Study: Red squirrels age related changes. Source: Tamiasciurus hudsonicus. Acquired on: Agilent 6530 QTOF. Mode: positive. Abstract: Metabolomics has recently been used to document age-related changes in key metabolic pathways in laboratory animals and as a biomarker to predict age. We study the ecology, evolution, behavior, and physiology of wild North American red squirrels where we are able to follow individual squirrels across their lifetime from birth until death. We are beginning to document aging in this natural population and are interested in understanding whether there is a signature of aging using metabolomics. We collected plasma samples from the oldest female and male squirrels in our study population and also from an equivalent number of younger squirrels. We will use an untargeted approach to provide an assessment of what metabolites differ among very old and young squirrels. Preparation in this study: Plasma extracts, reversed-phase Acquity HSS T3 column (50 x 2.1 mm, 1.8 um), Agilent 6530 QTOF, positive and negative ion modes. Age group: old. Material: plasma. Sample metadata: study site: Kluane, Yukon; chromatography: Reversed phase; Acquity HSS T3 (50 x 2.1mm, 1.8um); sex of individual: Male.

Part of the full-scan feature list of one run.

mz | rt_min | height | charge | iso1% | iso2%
369.352 | 24.28 | 3.1e3 | 1 | 31 | -
732.554 | 24.29 | 1.5e4 | 1 | 47 | 15
140.995 | 24.29 | 1.1e4 | - | - | -
754.538 | 24.29 | 6.8e3 | 1 | 54 | -
173.962 | 24.29 | 5.9e3 | - | - | -
182.968 | 24.29 | 5.3e3 | - | - | -
862.509 | 24.29 | 5.0e3 | 1 | 50 | 52
126.985 | 24.29 | 3.2e3 | - | - | -
766.569 | 24.30 | 1.0e4 | - | - | -
792.548 | 24.30 | 8.7e3 | - | - | -
872.535 | 24.30 | 5.2e3 | 1 | 61 | -
866.521 | 24.30 | 4.4e3 | 1 | 61 | 26
116.986 | 24.30 | 4.0e3 | - | - | -
884.495 | 24.30 | 3.8e3 | 1 | 61 | 75
768.562 | 24.30 | 3.0e3 | - | - | -
727.574 | 24.31 | 1.4e4 | 1 | 63 | -
372.273 | 24.31 | 4.9e3 | 2 | 44 | -
419.749 | 24.32 | 1.1e4 | 2 | 53 | -
810.535 | 24.32 | 6.5e3 | - | - | -
420.748 | 24.32 | 6.0e3 | 2 | 49 | -
617.278 | 24.32 | 4.5e3 | 1 | 37 | -
813.540 | 24.33 | 1.3e4 | 2 | 94 | -
504.345 | 24.33 | 5.3e3 | - | - | -
836.035 | 24.33 | 3.7e3 | 1 | 50 | -
822.529 | 24.34 | 5.9e3 | 2 | 99 | -
836.029 | 24.34 | 3.8e3 | 1 | 48 | -
762.510 | 24.34 | 3.1e3 | - | - | -
430.748 | 24.34 | 2.9e3 | 2 | 52 | -
816.549 | 24.35 | 8.4e3 | 2 | 89 | -
825.538 | 24.35 | 5.8e3 | 2 | 97 | -
431.749 | 24.35 | 4.8e3 | 2 | 82 | -
835.030 | 24.35 | 3.4e3 | - | - | -
890.521 | 24.35 | 2.8e3 | 1 | 50 | 40
764.525 | 24.36 | 8.8e3 | 1 | 44 | -
435.770 | 24.36 | 5.6e3 | 2 | 53 | -
835.551 | 24.36 | 4.4e3 | - | - | -
182.970 | 24.36 | 4.2e3 | - | - | -
385.169 | 24.36 | 3.0e3 | - | - | -
739.572 | 24.37 | 6.1e3 | - | - | -
814.545 | 24.37 | 8.2e3 | 2 | 64 | -
423.768 | 24.37 | 8.1e3 | 2 | 53 | -
432.755 | 24.37 | 4.4e3 | 2 | 52 | -
824.031 | 24.37 | 4.0e3 | 2 | 86 | -
818.051 | 24.37 | 3.7e3 | 2 | 71 | -
793.552 | 24.38 | 4.5e3 | - | - | -
418.749 | 24.38 | 4.2e3 | - | - | -
479.335 | 24.38 | 4.1e3 | 1 | 23 | -
432.259 | 24.38 | 4.0e3 | - | - | -
361.167 | 24.39 | 6.7e3 | 1 | 25 | 46
811.028 | 24.40 | 9.1e3 | 1 | 57 | 17
811.545 | 24.40 | 8.0e3 | 1 | 43 | -
790.557 | 24.42 | 5.9e3 | - | - | -
740.529 | 24.42 | 4.0e3 | 1 | 40 | -
720.554 | 24.42 | 2.8e3 | 1 | 53 | -
789.541 | 24.43 | 8.7e3 | 2 | 88 | -
798.534 | 24.43 | 3.8e3 | 2 | 108 | -
786.533 | 24.49 | 1.1e4 | 2 | 71 | -
716.524 | 24.49 | 7.0e3 | 1 | 46 | -
799.542 | 24.49 | 3.3e3 | 2 | 72 | -
408.749 | 24.50 | 3.7e3 | - | - | -
769.557 | 24.50 | 2.9e3 | 2 | 74 | -
786.030 | 24.50 | 2.8e3 | - | - | -
478.330 | 24.51 | 1.5e4 | - | - | -
407.749 | 24.51 | 6.7e3 | 2 | 47 | -
591.264 | 24.51 | 6.4e3 | 1 | 44 | -
854.567 | 24.51 | 4.8e3 | 1 | 55 | -
406.749 | 24.51 | 4.4e3 | 2 | 57 | -
420.259 | 24.51 | 4.4e3 | - | - | -
381.352 | 24.51 | 3.2e3 | 1 | 32 | -
754.573 | 24.52 | 5.0e3 | 1 | 51 | -
410.760 | 24.52 | 4.8e3 | 2 | 55 | -
793.045 | 24.52 | 2.9e3 | - | - | -
404.761 | 24.52 | 2.9e3 | 2 | 42 | -
860.499 | 24.52 | 2.8e3 | 1 | 59 | 62
802.547 | 24.52 | 1.3e4 | 2 | 90 | -
814.566 | 24.52 | 9.1e3 | - | - | -
812.036 | 24.52 | 5.2e3 | - | - | -
811.034 | 24.52 | 3.1e3 | - | - | -
806.055 | 24.53 | 6.6e3 | - | - | -
361.168 | 24.54 | 5.9e3 | - | - | -
836.544 | 24.54 | 5.5e3 | 2 | 91 | -
432.757 | 24.54 | 4.8e3 | - | - | -
127.956 | 24.54 | 4.2e3 | - | - | -
182.968 | 24.54 | 2.9e3 | - | - | -
433.759 | 24.54 | 2.8e3 | 2 | 51 | -
827.556 | 24.55 | 1.0e4 | 2 | 106 | -
431.757 | 24.55 | 3.8e3 | 2 | 50 | -
730.573 | 24.55 | 3.2e3 | 1 | 62 | 31
746.570 | 24.57 | 1.3e4 | 1 | 49 | -
815.559 | 24.57 | 1.2e4 | 2 | 102 | -
766.542 | 24.57 | 1.2e4 | 1 | 43 | -
768.579 | 24.57 | 9.6e3 | 1 | 50 | -
824.544 | 24.57 | 5.7e3 | 2 | 96 | -
819.067 | 24.57 | 4.9e3 | - | - | -
791.049 | 24.57 | 3.9e3 | - | - | -
826.042 | 24.57 | 3.7e3 | 1 | 39 | -
433.268 | 24.57 | 3.4e3 | - | - | -
504.345 | 24.58 | 1.4e4 | 1 | 31 | -
812.549 | 24.61 | 1.2e4 | 2 | 70 | -
805.057 | 24.61 | 5.2e3 | - | - | -
421.756 | 24.61 | 3.3e3 | 2 | 62 | -
807.063 | 24.62 | 1.4e4 | - | - | -
764.531 | 24.62 | 9.2e3 | 1 | 52 | -
337.168 | 24.62 | 8.0e3 | 1 | 23 | 43
420.757 | 24.62 | 6.3e3 | - | - | -
419.757 | 24.62 | 4.7e3 | - | - | -
783.041 | 24.62 | 3.5e3 | - | - | -
886.514 | 24.62 | 3.3e3 | - | - | -
793.569 | 24.62 | 2.9e3 | - | - | -
431.389 | 24.63 | 1.7e4 | 1 | 34 | 8
617.278 | 24.63 | 7.3e3 | 1 | 41 | -
868.542 | 24.63 | 4.1e3 | 1 | 51 | -
859.596 | 24.63 | 4.1e3 | - | - | -
390.751 | 24.63 | 2.8e3 | 2 | 63 | -
820.581 | 24.64 | 1.5e4 | 1 | 54 | -
430.381 | 24.64 | 7.8e3 | - | - | -
429.373 | 24.64 | 3.8e3 | - | - | -
748.530 | 24.64 | 3.7e3 | 1 | 50 | -
842.564 | 24.65 | 5.3e3 | 1 | 67 | -
174.958 | 24.65 | 3.1e3 | - | - | -
145.955 | 24.66 | 1.3e4 | 1 | 11 | 18
99.969 | 24.66 | 1.1e4 | - | - | -
186.981 | 24.66 | 1.0e4 | - | - | -
385.282 | 24.66 | 9.2e3 | 2 | 48 | -
127.958 | 24.66 | 6.5e3 | - | - | -
777.065 | 24.66 | 5.1e3 | 2 | 88 | -
173.961 | 24.66 | 4.7e3 | - | - | -
101.965 | 24.66 | 4.3e3 | - | - | -
142.990 | 24.66 | 4.2e3 | - | - | -
182.970 | 24.66 | 4.2e3 | - | - | -
734.592 | 24.66 | 3.8e3 | - | - | -
159.983 | 24.66 | 3.7e3 | - | - | -
874.548 | 24.66 | 3.4e3 | 1 | 65 | -
780.069 | 24.66 | 3.1e3 | 1 | 71 | -
138.972 | 24.66 | 2.9e3 | - | - | -
864.528 | 24.66 | 2.9e3 | - | - | -
167.011 | 24.66 | 2.8e3 | - | - | -
140.995 | 24.67 | 9.7e3 | - | - | -
405.772 | 24.67 | 5.0e3 | 2 | 52 | -
798.060 | 24.67 | 3.8e3 | 1 | 46 | 38
126.986 | 24.67 | 3.2e3 | - | - | -
800.565 | 24.67 | 3.0e3 | - | - | -
478.329 | 24.67 | 4.8e3 | 1 | 33 | -
405.769 | 24.67 | 4.6e3 | 2 | 57 | -
795.044 | 24.68 | 3.0e3 | - | - | -
591.265 | 24.69 | 6.8e3 | 1 | 48 | 21
822.577 | 24.69 | 4.5e3 | - | - | -
925.516 | 24.69 | 3.8e3 | 1 | 72 | -
778.553 | 24.69 | 2.8e3 | 1 | 77 | -
671.575 | 24.70 | 6.7e3 | 1 | 60 | -
828.564 | 24.70 | 4.2e3 | 2 | 98 | -
832.066 | 24.70 | 3.6e3 | - | - | -
828.557 | 24.71 | 5.0e3 | 2 | 83 | -
771.590 | 24.72 | 2.8e3 | - | - | -
792.586 | 24.73 | 1.8e4 | 1 | 53 | -
724.529 | 24.73 | 8.4e3 | 1 | 44 | -
726.542 | 24.74 | 6.8e3 | 1 | 43 | 19
417.771 | 24.74 | 6.4e3 | 2 | 51 | -
436.777 | 24.74 | 5.1e3 | 2 | 54 | -
742.568 | 24.75 | 9.0e3 | 1 | 47 | -
822.587 | 24.75 | 6.6e3 | 1 | 61 | -
844.571 | 24.75 | 3.0e3 | - | - | -
764.548 | 24.75 | 2.8e3 | 1 | 61 | -
643.294 | 24.76 | 3.7e3 | 1 | 49 | -
386.762 | 24.76 | 3.4e3 | 2 | 51 | -
182.973 | 24.76 | 3.0e3 | - | - | -
823.066 | 24.76 | 2.8e3 | - | - | -
813.595 | 24.77 | 9.1e3 | - | - | -
530.361 | 24.77 | 3.4e3 | 1 | 37 | -
605.281 | 24.77 | 3.2e3 | 1 | 51 | -
830.065 | 24.77 | 3.0e3 | - | - | -
424.777 | 24.77 | 1.5e4 | 2 | 50 | -
405.769 | 24.77 | 1.3e4 | 2 | 51 | -
816.566 | 24.77 | 6.8e3 | 2 | 78 | -
820.065 | 24.77 | 4.4e3 | - | - | -
337.166 | 24.77 | 4.3e3 | 1 | 19 | 37
492.346 | 24.77 | 3.6e3 | 1 | 38 | -
433.767 | 24.77 | 3.5e3 | - | - | -
825.555 | 24.78 | 4.0e3 | 2 | 95 | -
798.055 | 24.79 | 5.9e3 | 1 | 34 | -
800.563 | 24.79 | 3.7e3 | 2 | 95 | -
422.255 | 24.82 | 3.4e3 | - | - | -
813.562 | 24.82 | 7.5e3 | 1 | 45 | -
805.060 | 24.82 | 5.0e3 | - | - | -
812.590 | 24.83 | 1.6e4 | - | - | -
420.755 | 24.83 | 1.3e4 | 2 | 55 | -
813.043 | 24.83 | 7.8e3 | 1 | 58 | -
506.360 | 24.83 | 6.4e3 | 1 | 31 | -
796.061 | 24.83 | 3.5e3 | - | - | -
742.541 | 24.84 | 1.6e4 | 1 | 48 | -
619.293 | 24.84 | 5.6e3 | - | - | -
335.153 | 24.84 | 3.2e3 | - | - | -
421.755 | 24.85 | 7.3e3 | - | - | -
412.771 | 24.85 | 7.1e3 | 2 | 31 | -
796.066 | 24.85 | 3.4e3 | - | - | -
790.571 | 24.86 | 1.4e4 | - | - | -
403.774 | 24.86 | 3.7e3 | 2 | 43 | -
814.567 | 24.86 | 3.3e3 | - | - | -
791.562 | 24.87 | 1.4e4 | - | - | -
758.611 | 24.87 | 1.1e4 | 1 | 38 | -
792.054 | 24.87 | 1.0e4 | 1 | 33 | 15
726.544 | 24.87 | 3.0e3 | 1 | 51 | -
750.543 | 24.87 | 7.8e3 | 1 | 52 | -
795.062 | 24.87 | 5.6e3 | - | - | -
800.556 | 24.87 | 5.3e3 | 2 | 77 | -
840.578 | 24.87 | 3.3e3 | 1 | 64 | -
818.601 | 24.88 | 1.1e4 | - | - | -
819.594 | 24.88 | 5.5e3 | - | - | -
391.777 | 24.89 | 3.3e3 | - | - | -
766.572 | 24.90 | 8.8e3 | 1 | 51 | -
771.569 | 24.90 | 4.7e3 | 2 | 87 | -
421.266 | 24.91 | 5.7e3 | - | - | -
781.057 | 24.91 | 5.0e3 | 1 | 41 | -
844.548 | 24.91 | 4.4e3 | - | - | -
718.538 | 24.91 | 3.3e3 | 1 | 46 | -
478.330 | 24.92 | 1.7e4 | 1 | 30 | 7
783.062 | 24.92 | 1.6e4 | - | - | -
788.548 | 24.92 | 7.8e3 | 2 | 82 | -
591.263 | 24.92 | 6.9e3 | 1 | 41 | -
776.561 | 24.92 | 4.2e3 | - | - | -
862.516 | 24.92 | 3.9e3 | - | - | -
339.183 | 24.92 | 8.3e3 | 1 | 22 | 47
814.053 | 24.92 | 3.2e3 | 1 | 45 | -
799.599 | 24.93 | 8.9e3 | - | - | -
781.580 | 24.93 | 6.0e3 | - | - | -
758.575 | 24.94 | 6.1e3 | 1 | 52 | -
808.070 | 24.94 | 3.8e3 | - | - | -
800.586 | 24.94 | 3.8e3 | - | - | -
167.009 | 24.94 | 3.5e3 | - | - | -
99.969 | 24.95 | 1.1e4 | - | - | -
805.579 | 24.95 | 4.9e3 | - | - | -
802.567 | 24.95 | 4.3e3 | 1 | 66 | -
850.554 | 24.95 | 3.7e3 | - | - | -
756.577 | 24.95 | 3.5e3 | - | - | -
145.954 | 24.96 | 1.3e4 | 1 | 10 | -
140.995 | 24.96 | 9.7e3 | - | - | -
819.580 | 24.96 | 5.7e3 | - | - | -
173.962 | 24.96 | 5.7e3 | - | - | -
821.581 | 24.96 | 4.9e3 | - | - | -
182.969 | 24.96 | 4.7e3 | - | - | -
159.983 | 24.96 | 4.1e3 | - | - | -
820.071 | 24.96 | 3.8e3 | - | - | -
141.959 | 24.97 | 1.0e4 | - | - | -
127.957 | 24.97 | 7.0e3 | - | - | -
174.958 | 24.97 | 3.5e3 | - | - | -
738.543 | 24.97 | 3.0e3 | 1 | 53 | -
138.972 | 24.97 | 2.9e3 | - | - | -
113.975 | 24.97 | 2.8e3 | - | - | -
425.770 | 24.97 | 5.8e3 | 2 | 53 | -
101.965 | 24.97 | 4.7e3 | - | - | -
817.062 | 24.97 | 4.6e3 | 1 | 55 | -
416.779 | 24.98 | 1.1e4 | 2 | 57 | -
834.071 | 24.98 | 5.1e3 | - | - | -
842.569 | 24.98 | 3.6e3 | 2 | 75 | -
426.766 | 24.98 | 3.0e3 | 2 | 49 | -
853.568 | 24.99 | 5.1e3 | 2 | 106 | -
142.990 | 24.99 | 4.3e3 | - | - | -
445.765 | 24.99 | 3.9e3 | 2 | 64 | -
385.169 | 24.99 | 2.9e3 | - | - | -
748.585 | 25.00 | 6.7e3 | 1 | 53 | -
182.972 | 25.00 | 4.3e3 | - | - | -
752.559 | 25.01 | 1.2e4 | 1 | 53 | 23
774.548 | 25.01 | 5.2e3 | - | - | -
815.556 | 25.01 | 3.6e3 | - | - | -
116.986 | 25.02 | 4.6e3 | - | - | -
169.984 | 25.02 | 4.2e3 | - | - | -
412.778 | 25.02 | 1.7e4 | 2 | 49 | -
745.619 | 25.02 | 1.6e4 | 1 | 45 | 12
820.583 | 25.02 | 1.0e4 | 2 | 53 | -
767.600 | 25.02 | 4.6e3 | - | - | -
844.578 | 25.02 | 4.5e3 | - | - | -
809.063 | 25.02 | 4.1e3 | - | - | -
800.602 | 25.02 | 3.7e3 | 1 | 51 | -
404.781 | 25.02 | 3.0e3 | 2 | 58 | -
822.591 | 25.03 | 4.8e3 | 1 | 61 | -
504.345 | 25.03 | 4.6e3 | - | - | -
826.559 | 25.03 | 3.9e3 | 2 | 91 | -
841.568 | 25.03 | 3.3e3 | 2 | 98 | -
506.361 | 25.04 | 1.1e4 | - | - | -
818.072 | 25.04 | 7.5e3 | 1 | 39 | -
361.169 | 25.04 | 5.6e3 | - | - | -
433.764 | 25.04 | 5.6e3 | - | - | -
894.553 | 25.04 | 2.8e3 | 1 | 48 | -
829.571 | 25.05 | 1.6e4 | 2 | 97 | -
838.572 | 25.05 | 6.6e3 | - | - | -
839.059 | 25.05 | 5.9e3 | 2 | 97 | -
432.764 | 25.05 | 3.0e3 | 2 | 49 | -
434.766 | 25.05 | 2.8e3 | - | - | -
768.556 | 25.11 | 1.3e4 | 1 | 45 | -
815.058 | 25.20 | 7.5e3 | 2 | 78 | -
420.764 | 25.20 | 4.9e3 | 2 | 53 | -
798.086 | 25.20 | 3.0e3 | - | - | -
726.544 | 25.21 | 1.4e4 | 1 | 47 | -
766.538 | 25.21 | 7.5e3 | 1 | 48 | -
337.167 | 25.21 | 7.1e3 | 1 | 24 | 46
422.763 | 25.21 | 3.3e3 | 2 | 54 | -
506.361 | 25.22 | 1.4e4 | 1 | 32 | 7
798.599 | 25.22 | 1.3e4 | 1 | 52 | -
820.594 | 25.22 | 7.6e3 | - | - | -
421.765 | 25.22 | 7.3e3 | 2 | 45 | -
817.573 | 25.22 | 6.8e3 | - | - | -
424.777 | 25.22 | 8.9e3 | 2 | 52 | -
821.078 | 25.22 | 5.1e3 | - | - | -
434.274 | 25.22 | 4.7e3 | 1 | 32 | -
827.568 | 25.22 | 4.1e3 | - | - | -
748.528 | 25.22 | 3.9e3 | 1 | 43 | 26
785.581 | 25.22 | 3.2e3 | - | - | -
782.587 | 25.23 | 5.9e3 | 1 | 61 | -
840.616 | 25.23 | 3.7e3 | - | - | -
826.569 | 25.23 | 3.1e3 | - | - | -
437.785 | 25.24 | 5.2e3 | 2 | 58 | -
830.578 | 25.24 | 3.8e3 | 2 | 87 | -
720.591 | 25.25 | 4.8e3 | 1 | 47 | -
834.083 | 25.25 | 3.8e3 | - | - | -
888.526 | 25.25 | 3.3e3 | 1 | 58 | -
809.077 | 25.26 | 1.1e4 | - | - | -
840.066 | 25.26 | 3.1e3 | 1 | 52 | -
870.560 | 25.27 | 4.4e3 | - | - | -
876.564 | 25.27 | 3.6e3 | 1 | 64 | -
780.574 | 25.27 | 3.2e3 | - | - | -
819.076 | 25.28 | 4.8e3 | 1 | 49 | -
759.602 | 25.28 | 3.1e3 | - | - | -
828.068 | 25.28 | 2.9e3 | 2 | 119 | -
821.594 | 25.29 | 6.7e3 | - | - | -
758.588 | 25.29 | 6.0e3 | - | - | -
406.778 | 25.29 | 4.1e3 | 2 | 57 | -
835.081 | 25.29 | 3.5e3 | - | - | -
822.085 | 25.30 | 5.4e3 | 1 | 45 | -
866.543 | 25.30 | 4.1e3 | 1 | 64 | 66
429.371 | 25.32 | 2.8e3 | 1 | 36 | -
645.312 | 25.32 | 2.8e3 | 1 | 40 | -
820.609 | 25.33 | 7.7e3 | - | - | -
404.780 | 25.34 | 7.4e3 | 2 | 52 | -
671.574 | 25.35 | 7.0e3 | 1 | 47 | 18
167.010 | 25.35 | 4.4e3 | - | - | -
605.311 | 25.35 | 4.4e3 | 1 | 46 | -
818.600 | 25.36 | 1.3e4 | 1 | 59 | -
796.616 | 25.37 | 1.7e4 | 1 | 59 | -
383.757 | 25.37 | 8.8e3 | 2 | 47 | -
762.600 | 25.37 | 3.3e3 | - | - | -
785.589 | 25.37 | 3.2e3 | - | - | -
798.563 | 25.37 | 9.6e3 | 1 | 51 | -
431.785 | 25.37 | 6.6e3 | 2 | 54 | -
633.310 | 25.37 | 3.0e3 | 1 | 42 | -
167.011 | 25.38 | 4.1e3 | - | - | -
870.588 | 25.38 | 3.3e3 | 1 | 65 | -
827.599 | 25.38 | 3.3e3 | - | - | -
768.588 | 25.39 | 1.6e4 | 1 | 45 | -
784.583 | 25.39 | 6.2e3 | - | - | -
836.085 | 25.41 | 3.4e3 | - | - | -
399.296 | 25.42 | 8.9e3 | 2 | 51 | -
902.576 | 25.42 | 3.3e3 | - | - | -
805.093 | 25.43 | 3.3e3 | 2 | 111 | -
808.097 | 25.43 | 2.8e3 | - | - | -
419.785 | 25.44 | 5.8e3 | - | - | -
826.085 | 25.45 | 4.1e3 | 1 | 49 | -
828.590 | 25.45 | 3.5e3 | 2 | 92 | -
847.089 | 25.45 | 3.3e3 | - | - | -
447.281 | 25.45 | 3.0e3 | - | - | -
816.595 | 25.46 | 1.1e4 | 1 | 54 | -
437.785 | 25.46 | 5.8e3 | 2 | 61 | -
397.384 | 25.46 | 3.9e3 | 1 | 35 | -
839.618 | 25.46 | 3.8e3 | - | - | -
835.091 | 25.47 | 1.2e4 | - | - | -
844.086 | 25.47 | 3.7e3 | 2 | 89 | -
620.298 | 25.47 | 4.2e3 | - | - | -
506.361 | 25.48 | 9.7e3 | 1 | 38 | -
434.772 | 25.48 | 5.5e3 | 2 | 58 | -
833.085 | 25.48 | 3.3e3 | - | - | -
831.586 | 25.49 | 1.1e4 | 2 | 99 | -
840.586 | 25.49 | 5.3e3 | 2 | 95 | -
433.773 | 25.49 | 3.6e3 | - | - | -
896.565 | 25.49 | 3.6e3 | - | - | -
435.772 | 25.49 | 3.5e3 | 2 | 39 | -
802.061 | 25.50 | 3.4e3 | - | - | -
842.075 | 25.50 | 3.0e3 | - | - | -
827.611 | 25.50 | 2.9e3 | - | - | -
363.182 | 25.51 | 5.3e3 | 1 | 25 | -
774.543 | 25.52 | 1.7e4 | 1 | 47 | -
395.757 | 25.52 | 4.2e3 | 2 | 58 | -
431.786 | 25.52 | 5.0e3 | 2 | 60 | -
914.545 | 25.52 | 3.2e3 | 1 | 63 | -
810.085 | 25.52 | 2.8e3 | - | - | -
820.620 | 25.54 | 1.6e4 | 1 | 58 | -
842.599 | 25.54 | 9.6e3 | 1 | 60 | -
400.778 | 25.54 | 6.1e3 | 2 | 52 | -
685.436 | 25.54 | 4.5e3 | 1 | 46 | -
807.589 | 25.54 | 2.7e3 | - | - | -
904.540 | 25.55 | 2.8e3 | 1 | 62 | 62
782.581 | 25.56 | 3.3e3 | 1 | 67 | -
792.584 | 25.57 | 4.4e3 | - | - | -
408.764 | 25.57 | 5.2e3 | 2 | 60 | -
750.542 | 25.58 | 1.1e4 | 1 | 46 | -
803.609 | 25.59 | 3.4e3 | - | - | -
419.785 | 25.60 | 9.8e3 | 2 | 51 | -
383.757 | 25.60 | 3.9e3 | 2 | 42 | -
890.568 | 25.60 | 2.7e3 | - | - | -
633.310 | 25.61 | 5.2e3 | 1 | 52 | 21
902.566 | 25.61 | 2.8e3 | - | - | -
844.611 | 25.62 | 4.3e3 | 1 | 51 | -
